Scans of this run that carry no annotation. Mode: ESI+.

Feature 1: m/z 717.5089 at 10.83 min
                    m/z  Relative intensity (%)
===============================================
                153.048                      41
                257.262                      24
                277.193                      25
                333.162                      27
                362.256                      24
                377.296                      33
                411.291                      39
                433.303                      29
                439.338                      38
                439.354                      33
                447.090                      30
                447.309                      94
                448.324                      43
                461.318                      30
                461.343                      67
                560.429                      24
                565.527                      67
                587.496                     100
                587.518                      35
                591.072                      27
                601.528                      64
                677.583                      82

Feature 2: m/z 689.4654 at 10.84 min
                    m/z  Relative intensity (%)
===============================================
                195.087                      40
                207.068                      47
                223.140                      52
                282.849                      41
                283.286                      57
                295.148                      41
                309.280                      69
                313.275                      43
                387.209                      47
                419.132                      41
                419.314                      40
                426.375                      43
                449.259                      74
                490.440                      43
                491.319                      41
                509.496                      71
                546.490                      40
                546.895                     100
                548.466                      66
                610.229                      48
                620.230                      50
                654.582                      40

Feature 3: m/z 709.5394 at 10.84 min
                    m/z  Relative intensity (%)
===============================================
                153.092                      39
                173.049                      44
                184.110                      49
                283.257                      33
                287.941                      39
                297.362                      48
                312.301                      34
                323.294                      74
                383.279                      41
                419.354                      36
                425.342                      80
                439.311                      34
                491.822                      54
                521.474                      57
                525.271                      48
                527.337                      34
                590.607                      71
                627.610                      48
                635.400                      43
                651.446                      34
                683.299                      54
                692.419                     100

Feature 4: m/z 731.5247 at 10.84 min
                    m/z  Relative intensity (%)
===============================================
                181.084                      40
                195.105                       5
                447.330                       6
                453.362                      14
                454.387                       4
                461.327                       9
                475.342                     100
                475.375                       6
                476.338                      16
                489.354                       7
                503.383                       7
                523.463                       5
                551.490                       4
                551.514                      17
                551.534                       8
                552.503                      14
                559.484                       7
                573.478                      12
                573.498                      16
                573.526                       6
                574.237                       4
                574.517                       5

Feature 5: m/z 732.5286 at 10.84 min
                    m/z  Relative intensity (%)
===============================================
                181.080                      22
                181.089                      12
                300.130                       3
                453.367                      20
                454.385                       6
                475.312                       4
                475.342                     100
                476.342                      23
                476.360                       9
                477.345                       7
                489.367                       3
                503.364                       5
                503.386                       3
                551.500                      17
                551.524                       4
                552.483                       5
                552.506                       7
                559.486                       3
                573.490                      37
                574.499                       7
                601.512                      10
                657.409                       3

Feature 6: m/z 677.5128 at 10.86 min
                    m/z  Relative intensity (%)
===============================================
                267.134                      40
                281.241                      50
                294.680                      49
                308.174                      40
                322.042                      37
                443.170                      46
                447.334                      49
                509.452                      50
                521.366                      37
                560.478                      39
                605.520                      39
                640.560                      75
                641.573                     100
                660.368                      44

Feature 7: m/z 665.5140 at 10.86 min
                    m/z  Relative intensity (%)
===============================================
                185.082                       2
                210.943                       2
                283.264                      87
                284.258                       4
                302.872                       1
                309.271                       2
                309.293                       2
                311.295                     100
                311.318                       2
                312.286                       2
                312.297                       3
                322.331                       3
                361.800                       2
                386.359                       1
                386.375                       2
                482.486                       2
                506.189                       1
                510.381                       2
                519.210                       2
                591.478                       2
                643.398                       2
                665.507                       2

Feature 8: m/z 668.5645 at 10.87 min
                    m/z  Relative intensity (%)
===============================================
                237.139                       3
                282.283                       1
                283.262                     100
                284.087                       1
                284.256                       3
                284.275                      11
                285.272                       5
                295.246                       1
                305.380                       1
                309.275                       1
                311.294                      86
                312.290                      13
                352.768                       1
                392.327                       1
                449.924                       2
                496.797                       2
                608.398                       1
                629.568                       1
                668.556                       6

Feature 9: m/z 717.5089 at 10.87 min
                    m/z  Relative intensity (%)
===============================================
                153.055                      21
                169.200                      14
                181.091                      20
                240.269                      35
                293.212                      29
                349.280                      17
                411.319                      16
                425.326                      22
                447.307                     100
                448.299                      19
                461.323                      37
                475.381                      19
                489.340                      18
                497.436                      18
                545.419                      17
                549.782                      15
                565.519                      69
                565.555                      61
                566.527                      25
                587.515                      91
                588.512                      47
                589.495                      20

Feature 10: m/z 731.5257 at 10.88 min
                    m/z  Relative intensity (%)
===============================================
                167.069                       7
                181.083                      37
                283.261                       6
                447.307                       8
                448.326                       3
                453.348                       8
                453.361                       5
                461.314                       5
                461.334                       6
                462.331                       6
                475.342                     100
                476.327                       4
                476.353                      16
                477.344                       7
                489.350                      12
                490.360                       5
                551.509                      21
                552.515                      12
                573.478                      18
                576.478                       4
                587.525                       4
                689.509                       4

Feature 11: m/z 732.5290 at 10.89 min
                    m/z  Relative intensity (%)
===============================================
                181.084                      41
                209.127                       7
                239.236                       4
                355.289                       4
                447.332                       5
                448.321                       5
                453.350                       8
                461.327                      11
                462.317                       4
                462.338                       5
                475.341                     100
                475.382                      10
                476.345                      29
                477.340                       6
                490.380                       5
                551.502                      18
                551.529                      11
                552.503                       9
                553.518                       5
                573.477                      20
                573.507                       5
                574.498                       7

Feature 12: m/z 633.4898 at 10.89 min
                    m/z  Relative intensity (%)
===============================================
                250.151                     100

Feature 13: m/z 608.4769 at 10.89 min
                    m/z  Relative intensity (%)
===============================================
                221.085                      42
                266.985                       4
                267.003                      24
                281.050                      28
                281.062                       7
                355.070                     100
                356.072                      29
                357.077                       4
                400.986                       7
                415.033                       5

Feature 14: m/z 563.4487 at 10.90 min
                    m/z  Relative intensity (%)
===============================================
                219.136                      55
                267.237                      66
                310.074                      77
                348.254                      53
                417.185                      49
                419.293                      57
                433.304                      62
                463.216                      66
                472.193                      57
                491.349                      47
                517.400                     100

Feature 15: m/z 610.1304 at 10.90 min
                    m/z  Relative intensity (%)
===============================================
                221.083                      28
                221.093                      12
                222.081                       5
                222.092                       2
                267.001                      41
                268.002                       5
                281.052                      20
                282.054                       4
                283.044                       3
                341.017                       2
                355.071                     100
                356.073                      28
                357.071                      15
                358.070                       4
                371.115                       2
                400.984                       5
                401.983                       2
                402.988                       4
                415.043                       4
                416.058                       2
                608.524                       4
                608.542                       4

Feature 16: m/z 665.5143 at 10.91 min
                    m/z  Relative intensity (%)
===============================================
                179.055                       4
                282.277                       2
                283.263                     100
                284.266                       4
                309.287                       2
                311.292                      93
                311.305                      36
                312.294                       5
                312.305                       9
                312.744                       3
                368.378                       2
                415.857                       5
                422.270                       2
                449.475                       2
                583.122                       3
                607.586                       2
                609.383                       2
                617.463                       3
                629.580                       4
                648.650                       3
                655.981                       4
                656.631                       4

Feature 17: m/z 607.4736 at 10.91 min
                    m/z  Relative intensity (%)
===============================================
                221.078                      12
                221.091                      14
                222.089                       6
                267.000                      28
                281.052                      20
                355.071                     100
                356.063                      14
                356.078                      10
                400.986                       6

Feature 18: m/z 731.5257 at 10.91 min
                    m/z  Relative intensity (%)
===============================================
                174.136                       6
                181.079                       6
                182.086                       5
                311.287                       4
                453.360                      10
                453.378                       4
                454.352                       6
                461.322                      10
                475.341                     100
                476.343                      33
                489.361                       8
                503.366                       6
                537.487                       5
                551.497                      17
                551.522                       5
                552.513                       5
                573.489                      10
                573.512                       7
                574.497                      10
                574.518                       4
                601.537                       4
                715.653                       4

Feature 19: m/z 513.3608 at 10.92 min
                    m/z  Relative intensity (%)
===============================================
                157.085                      32
                186.145                      28
                203.114                      57
                297.169                      31
                308.737                      28
                312.089                      32
                381.149                      34
                384.859                      40
                437.312                      43
                439.332                      43
                448.337                      31
                459.329                      32
                471.345                     100
                472.316                      29
                479.349                      51
                481.331                      28
                483.369                      29

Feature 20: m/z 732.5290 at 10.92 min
                    m/z  Relative intensity (%)
===============================================
                167.067                       7
                181.077                       9
                181.083                      34
                195.103                       7
                211.212                      10
                440.351                      12
                453.354                      22
                461.324                      10
                475.342                     100
                476.335                      13
                476.354                      33
                477.339                       6
                489.366                      13
                503.375                      10
                551.503                      20
                551.524                      12
                552.508                      15
                559.478                       7
                559.501                       7
                573.499                      28
                574.504                      16
                732.528                       7

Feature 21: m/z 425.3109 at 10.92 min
                    m/z  Relative intensity (%)
===============================================
                197.079                       9
                227.208                      14
                231.125                       8
                301.127                      15
                301.142                       8
                309.264                      27
                309.280                     100
                310.286                      17
                311.292                      33
                312.025                      28
                353.162                      10
                360.236                      11
                369.366                       9
                370.190                      14
                383.181                      20
                383.221                      20
                384.952                      10
                385.171                      39
                385.187                      38
                387.249                       9
                406.297                       9
                420.905                       9

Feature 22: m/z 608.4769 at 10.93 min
                    m/z  Relative intensity (%)
===============================================
                207.027                       2
                221.085                      25
                221.099                       4
                222.086                       3
                267.000                      31
                268.002                       6
                281.049                      18
                281.061                       7
                282.052                       3
                326.969                       3
                355.070                     100
                356.067                      14
                356.083                       7
                357.067                       5
                400.980                       3
                415.040                       3

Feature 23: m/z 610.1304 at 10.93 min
                    m/z  Relative intensity (%)
===============================================
                221.085                      31
                222.078                       4
                222.088                       4
                223.085                       4
                267.000                      32
                267.992                       3
                268.004                       5
                268.998                       4
                281.050                      21
                282.049                       4
                326.970                       3
                355.070                     100
                356.074                      31
                357.053                       3
                357.072                      13
                400.985                       5
                400.999                       4
                401.986                       4
                402.987                       3
                416.037                       2
                608.533                       3
                608.552                       4

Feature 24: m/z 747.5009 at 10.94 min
                    m/z  Relative intensity (%)
===============================================
                151.079                      71
                281.170                      34
                281.263                      33
                283.268                      33
                306.762                      30
                351.219                      32
                353.275                      38
                458.378                      42
                479.280                     100
                491.393                      66
                503.364                      34
                577.425                      33
                602.434                      38
                602.578                      32
                606.037                      48
                611.511                      54
                612.493                      33
                617.496                      46
                665.534                      33
                709.613                      58
                712.478                      30
                747.505                      75

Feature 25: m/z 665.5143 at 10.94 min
                    m/z  Relative intensity (%)
===============================================
                283.265                     100
                284.270                       4
                309.138                       3
                309.282                       3
                311.295                      78
                312.314                       4
                371.295                       3
                441.331                       3
                447.488                       2
                447.954                       2
                449.369                       2
                495.290                       4
                501.280                       3
                572.068                       2
                603.448                       3
                610.543                       3
                619.438                       2

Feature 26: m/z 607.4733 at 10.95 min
                    m/z  Relative intensity (%)
===============================================
                221.084                      35
                267.000                      24
                268.003                       5
                281.054                      20
                282.056                       4
                326.968                       4
                355.070                     100
                356.076                      14
                400.981                       7

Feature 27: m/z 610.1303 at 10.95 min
                    m/z  Relative intensity (%)
===============================================
                207.034                       3
                221.086                      33
                222.085                       6
                267.001                      37
                267.994                       4
                268.005                       2
                269.003                       2
                281.053                      29
                282.045                       2
                282.056                       4
                283.045                       3
                283.269                       3
                326.965                       7
                355.069                     100
                356.066                      24
                356.080                       9
                357.070                      18
                358.076                       4
                400.985                       9
                401.987                       4
                415.031                       4
                608.531                       4

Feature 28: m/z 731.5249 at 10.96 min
                    m/z  Relative intensity (%)
===============================================
                181.081                      27
                181.092                       8
                182.099                       5
                239.234                       7
                447.313                       6
                453.344                       5
                453.365                      18
                453.379                       8
                454.365                      14
                462.326                       6
                475.325                      27
                475.344                     100
                476.331                      10
                476.353                      17
                503.373                       7
                551.501                      10
                552.487                       7
                573.459                       6
                573.490                      28
                574.481                       6
                574.506                      18
                587.500                       7

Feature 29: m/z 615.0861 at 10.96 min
                    m/z  Relative intensity (%)
===============================================
                268.999                     100
                270.009                      33
                297.280                      41
                357.059                      83
                357.076                      49
                443.351                      43
                503.437                      36
                526.454                      32

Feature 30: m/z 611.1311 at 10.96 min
                    m/z  Relative intensity (%)
===============================================
                207.036                       3
                221.085                      40
                222.082                       4
                222.094                       3
                223.076                       3
                223.092                       2
                267.001                      32
                268.002                       6
                268.999                       3
                281.053                      22
                282.045                       5
                283.054                       3
                326.963                       3
                355.070                     100
                356.075                      32
                357.065                      13
                357.081                       8
                358.064                       2
                358.074                       2
                400.988                       8
                401.997                       2
                415.036                       3

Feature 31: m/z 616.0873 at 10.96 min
                    m/z  Relative intensity (%)
===============================================
                268.001                     100
                272.018                      76
                349.946                      76
                358.053                      86
                547.434                      86
                591.615                      96

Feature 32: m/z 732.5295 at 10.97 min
                    m/z  Relative intensity (%)
===============================================
                181.087                      42
                324.200                       6
                347.232                       8
                447.309                       5
                453.358                      17
                454.361                       8
                461.324                      12
                467.393                      11
                475.323                      21
                475.349                     100
                476.351                      27
                477.342                       6
                486.450                       5
                489.359                      12
                489.377                      12
                551.490                      17
                551.514                      34
                573.462                       8
                573.494                      19
                574.501                      20
                587.504                       7
                648.542                       5

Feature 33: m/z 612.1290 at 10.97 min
                    m/z  Relative intensity (%)
===============================================
                208.035                       5
                221.089                      30
                222.075                      13
                222.085                      11
                223.094                       8
                267.005                      44
                267.997                      17
                268.007                      12
                268.992                      17
                281.038                       5
                281.054                      23
                282.054                      30
                283.051                       5
                283.063                       8
                355.071                      74
                356.073                     100
                357.071                      72
                358.073                      19
                401.983                       8
                415.040                       7
                416.036                       6
                417.034                       7

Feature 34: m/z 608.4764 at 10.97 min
                    m/z  Relative intensity (%)
===============================================
                207.032                       2
                221.086                      34
                222.088                       4
                223.087                       2
                267.000                      32
                268.005                       3
                281.052                      27
                282.055                       7
                326.977                       2
                355.069                     100
                356.071                      18
                357.066                       4
                357.079                       9
                400.985                       7
                415.039                       4
                416.031                       2

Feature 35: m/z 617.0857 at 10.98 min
                    m/z  Relative intensity (%)
===============================================
                170.159                      83
                182.046                      47
                209.076                      47
                228.058                      48
                293.171                      41
                297.281                      90
                299.155                      62
                309.316                     100
                310.316                      41
                337.003                      59
                338.347                      48
                353.102                      53
                369.245                      57
                415.469                      81
                474.270                      47
                499.358                      57
                532.460                      47
                545.380                      53
                583.500                      50
                606.309                      79
                615.462                      64
                615.479                      66

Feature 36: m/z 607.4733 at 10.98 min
                    m/z  Relative intensity (%)
===============================================
                221.086                      33
                266.998                      28
                267.009                       9
                268.004                       5
                281.052                      23
                282.052                       4
                355.070                     100
                356.069                      14
                356.081                       4
                400.982                       9
                415.046                       3

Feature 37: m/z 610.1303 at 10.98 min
                    m/z  Relative intensity (%)
===============================================
                207.028                       2
                221.084                      29
                222.083                       4
                222.095                       2
                223.080                       3
                267.001                      32
                268.002                       5
                268.016                       2
                281.052                      27
                282.054                       7
                283.053                       3
                355.070                     100
                356.072                      23
                357.053                       3
                357.071                      15
                358.060                       2
                400.985                       8
                401.988                       2
                402.989                       2
                415.035                       2
                608.526                       3
                608.551                       2

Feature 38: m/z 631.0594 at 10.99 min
                    m/z  Relative intensity (%)
===============================================
                278.817                      35
                283.270                      49
                287.352                      35
                312.733                     100
                323.337                      51
                379.164                      26
                394.307                      53
                487.394                      42
                491.342                      47
                502.221                      35
                505.365                      27
                509.456                      37
                516.507                      27
                532.620                      30
                536.626                      31
                559.396                      31
                596.472                      31
                614.491                      30
                614.606                      48
                617.069                      26
                621.723                      30
                629.350                      44

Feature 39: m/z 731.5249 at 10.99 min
                    m/z  Relative intensity (%)
===============================================
                151.059                       8
                181.084                      60
                439.349                      12
                447.304                      13
                453.347                      21
                453.364                      26
                461.319                      12
                461.340                      13
                475.313                      14
                475.339                     100
                475.358                      42
                476.347                      38
                490.353                      12
                503.366                      12
                551.503                      23
                551.526                      23
                552.503                      17
                552.524                       8
                573.485                      40
                574.469                      10
                574.492                       8
                579.556                       8

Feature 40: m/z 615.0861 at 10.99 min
                    m/z  Relative intensity (%)
===============================================
                336.231                      71
                357.075                      99
                358.065                     100
                358.084                      95

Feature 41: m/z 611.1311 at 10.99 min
                    m/z  Relative intensity (%)
===============================================
                221.084                      35
                222.086                      11
                223.088                       3
                267.001                      29
                268.002                       5
                268.998                       5
                281.049                      15
                281.062                       8
                282.047                       4
                282.059                       2
                283.051                       3
                327.974                       2
                355.071                     100
                356.073                      26
                357.072                      23
                358.069                       3
                400.971                       2
                400.988                       6
                401.990                       4
                415.045                       5
                416.032                       1
                571.513                       2

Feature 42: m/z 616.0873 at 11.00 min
                    m/z  Relative intensity (%)
===============================================
                236.107                     100
                269.001                      72
                302.203                      65
                309.325                      56
                319.225                      55
                357.077                      60
                489.401                      65
                547.431                      80
                616.087                      53

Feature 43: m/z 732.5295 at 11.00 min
                    m/z  Relative intensity (%)
===============================================
                181.082                      41
                195.097                      14
                447.305                      22
                447.319                      21
                453.353                      27
                453.373                      15
                454.361                      16
                475.308                      24
                475.332                      88
                475.353                     100
                476.343                      61
                477.350                      12
                503.377                      11
                533.416                      13
                551.484                      16
                551.520                      34
                552.508                      21
                573.480                      14
                573.503                      41
                574.499                      18
                587.504                      12
                602.530                      11

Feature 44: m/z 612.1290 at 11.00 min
                    m/z  Relative intensity (%)
===============================================
                221.084                      54
                221.093                      16
                222.088                      31
                223.077                       8
                223.086                      12
                267.001                      37
                267.997                      34
                268.018                      11
                268.999                      24
                281.051                      24
                282.053                      26
                283.048                      11
                283.059                      21
                326.971                       6
                355.071                     100
                356.072                      94
                357.068                      76
                358.059                       6
                358.074                       8
                359.061                       5
                416.049                       6
                571.525                       8

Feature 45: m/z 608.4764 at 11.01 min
                    m/z  Relative intensity (%)
===============================================
                207.030                       2
                221.085                      34
                222.088                       3
                267.001                      27
                267.999                       4
                269.003                       4
                281.051                      16
                282.054                       6
                283.050                       2
                326.974                       3
                355.070                     100
                356.071                      23
                357.060                       3
                357.079                       3
                400.989                       5
                401.975                       3
                415.039                       3
                571.516                       2

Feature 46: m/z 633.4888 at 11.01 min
                    m/z  Relative intensity (%)
===============================================
                363.214                     100

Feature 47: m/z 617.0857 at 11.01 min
                    m/z  Relative intensity (%)
===============================================
                186.895                      36
                264.270                      92
                278.284                      29
                283.277                      40
                301.103                      35
                309.317                      40
                320.961                      32
                352.387                      67
                357.060                      45
                363.243                      31
                463.246                      45
                467.403                      32
                483.687                      31
                499.372                      45
                551.420                      29
                561.180                     100
                571.478                      42
                577.489                      41
                604.203                      36
                615.565                      44

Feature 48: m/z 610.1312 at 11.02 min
                    m/z  Relative intensity (%)
===============================================
                221.079                      10
                221.088                      27
                222.086                       4
                223.080                       4
                267.002                      30
                267.999                       4
                268.990                       2
                269.005                       3
                281.052                      24
                282.053                       4
                283.050                       3
                326.962                       4
                355.071                     100
                356.073                      22
                357.069                      15
                357.086                       3
                400.984                       4
                401.994                       5
                415.045                       3
                416.041                       2
                571.520                       3
                608.539                       6

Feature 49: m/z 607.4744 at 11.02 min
                    m/z  Relative intensity (%)
===============================================
                221.084                      31
                221.092                      14
                222.089                       3
                267.000                      24
                267.998                       5
                281.050                      17
                355.069                     100
                356.063                       4
                356.076                      14
                400.988                       7
                415.031                       3

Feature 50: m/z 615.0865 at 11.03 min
                    m/z  Relative intensity (%)
===============================================
                223.088                      77
                268.994                      76
                284.057                      73
                357.070                     100
                358.071                      95
                529.387                      73

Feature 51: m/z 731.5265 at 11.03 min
                    m/z  Relative intensity (%)
===============================================
                181.081                      49
                239.243                       5
                448.310                       7
                453.362                      26
                454.369                       6
                461.326                       8
                461.349                       4
                463.336                       6
                475.345                     100
                476.323                       5
                476.350                      24
                477.342                       5
                489.348                       7
                503.392                       5
                551.498                      15
                551.521                      15
                552.514                      13
                573.492                      31
                573.515                       5
                574.500                       7
                579.543                       3
                590.598                       5

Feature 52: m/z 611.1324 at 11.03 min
                    m/z  Relative intensity (%)
===============================================
                207.029                       2
                221.085                      43
                222.088                       7
                223.076                       4
                223.087                       3
                266.999                      34
                267.999                       9
                268.997                       6
                281.052                      29
                282.048                       4
                283.048                       4
                326.960                       2
                355.069                     100
                356.071                      37
                357.067                      21
                358.072                       4
                359.069                       2
                400.985                       8
                401.988                       2
                415.038                       4
                416.034                       2
                571.513                       2

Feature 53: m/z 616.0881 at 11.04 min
                    m/z  Relative intensity (%)
===============================================
                189.166                      58
                283.044                     100
                310.330                      61
                359.049                      58
                446.218                      60
                475.020                     100
                569.444                      74

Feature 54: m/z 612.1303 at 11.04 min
                    m/z  Relative intensity (%)
===============================================
                221.081                      43
                221.091                      39
                222.088                      37
                222.098                      10
                223.076                       9
                267.000                      39
                268.002                      41
                268.997                      21
                270.004                      13
                281.047                      18
                281.057                      20
                282.052                      27
                283.040                       9
                283.056                      14
                328.960                       8
                355.071                      98
                356.071                      92
                357.069                     100
                357.090                      19
                358.074                      19
                401.986                       8
                571.522                      14

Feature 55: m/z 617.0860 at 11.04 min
                    m/z  Relative intensity (%)
===============================================
                239.242                      51
                291.897                      53
                293.204                      51
                311.298                      82
                347.331                      53
                376.295                      51
                404.776                      61
                432.842                      71
                489.201                      53
                492.416                     100
                530.144                      57
                532.092                      51
                545.643                      55
                584.508                      49
                590.524                      90
                598.591                      57
                615.466                      61

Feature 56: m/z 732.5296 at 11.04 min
                    m/z  Relative intensity (%)
===============================================
                181.075                       4
                181.085                      19
                239.240                      20
                447.311                      19
                453.355                      12
                453.375                       5
                461.336                       5
                475.342                     100
                475.371                       8
                476.350                      23
                477.349                       5
                483.410                       4
                489.358                      11
                503.378                       4
                551.507                      27
                552.504                       5
                552.525                       6
                553.528                       5
                573.493                      32
                574.490                      17
                579.541                       4
                580.540                       4

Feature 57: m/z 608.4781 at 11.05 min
                    m/z  Relative intensity (%)
===============================================
                221.085                      31
                222.087                       4
                266.999                      24
                268.003                       3
                281.052                      17
                282.055                       6
                355.071                     100
                356.063                      11
                356.077                      16
                357.057                       4
                357.075                       4
                400.983                       7
                415.038                       3

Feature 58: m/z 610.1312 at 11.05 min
                    m/z  Relative intensity (%)
===============================================
                221.085                      39
                222.085                       7
                222.097                       2
                223.079                       3
                223.092                       1
                267.001                      32
                268.005                       5
                268.999                       2
                281.054                      28
                282.045                       3
                282.054                       3
                283.045                       1
                284.059                       1
                326.968                       3
                355.070                     100
                356.071                      32
                357.071                      19
                358.069                       2
                400.985                       7
                415.031                       3
                415.046                       1
                571.514                       2

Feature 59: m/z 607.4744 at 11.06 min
                    m/z  Relative intensity (%)
===============================================
                221.084                      25
                221.098                       4
                222.086                       3
                267.002                      28
                281.055                      30
                282.048                       3
                355.070                     100
                356.074                      16
                400.976                       4
                415.035                       3

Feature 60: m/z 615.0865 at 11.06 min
                    m/z  Relative intensity (%)
===============================================
                207.058                      47
                221.090                      82
                223.081                      71
                268.004                      85
                268.983                      38
                268.998                      56
                355.067                      55
                356.064                      62
                357.064                      71
                359.047                      62
                402.974                      41
                414.196                      67
                417.043                      60
                433.364                      38
                484.023                     100
                557.385                      45
                571.436                      41
                613.530                      38

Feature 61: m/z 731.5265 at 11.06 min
                    m/z  Relative intensity (%)
===============================================
                151.149                       6
                181.083                      38
                239.233                       9
                425.338                       6
                447.305                      11
                453.350                      10
                453.370                      11
                455.380                       6
                461.325                      12
                461.341                       8
                462.328                       6
                475.341                     100
                475.378                       6
                476.341                      25
                476.360                      14
                477.352                       7
                489.353                       7
                504.375                       6
                551.511                      10
                552.517                       6
                573.488                      18
                574.483                       7

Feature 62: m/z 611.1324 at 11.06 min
                    m/z  Relative intensity (%)
===============================================
                207.028                       2
                221.085                      40
                222.084                       9
                223.083                       5
                267.002                      32
                267.990                       4
                268.008                       6
                269.002                       5
                281.053                      25
                282.052                       7
                283.030                       2
                283.050                       5
                326.968                       3
                355.071                     100
                356.072                      29
                357.052                       4
                357.070                      17
                358.075                       5
                400.984                       5
                401.990                       6
                415.046                       4
                571.508                       2

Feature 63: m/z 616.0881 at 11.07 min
                    m/z  Relative intensity (%)
===============================================
                243.936                      47
                255.228                      55
                279.269                      90
                284.268                     100
                337.357                      55
                375.188                      52
                379.382                      48
                452.489                      58
                474.318                      55
                603.283                      75
                614.481                      62

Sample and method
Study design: Eelgrass (Zostera marina) leaf surface and whole tissue metabolites were compared across extraction methods by LC-MS/MS to understand chemical defence against epiphytic yeasts. Surface extracts were obtained by C18 adsorption or isopropanol dipping, and whole leaf extracts by methanol extraction before and after surface removal.
Method: UPLC-QTOF DDA MS/MS, 1 uL injection
Run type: blank
Data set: Zostera 171106 CDWpeak 150-1200mz
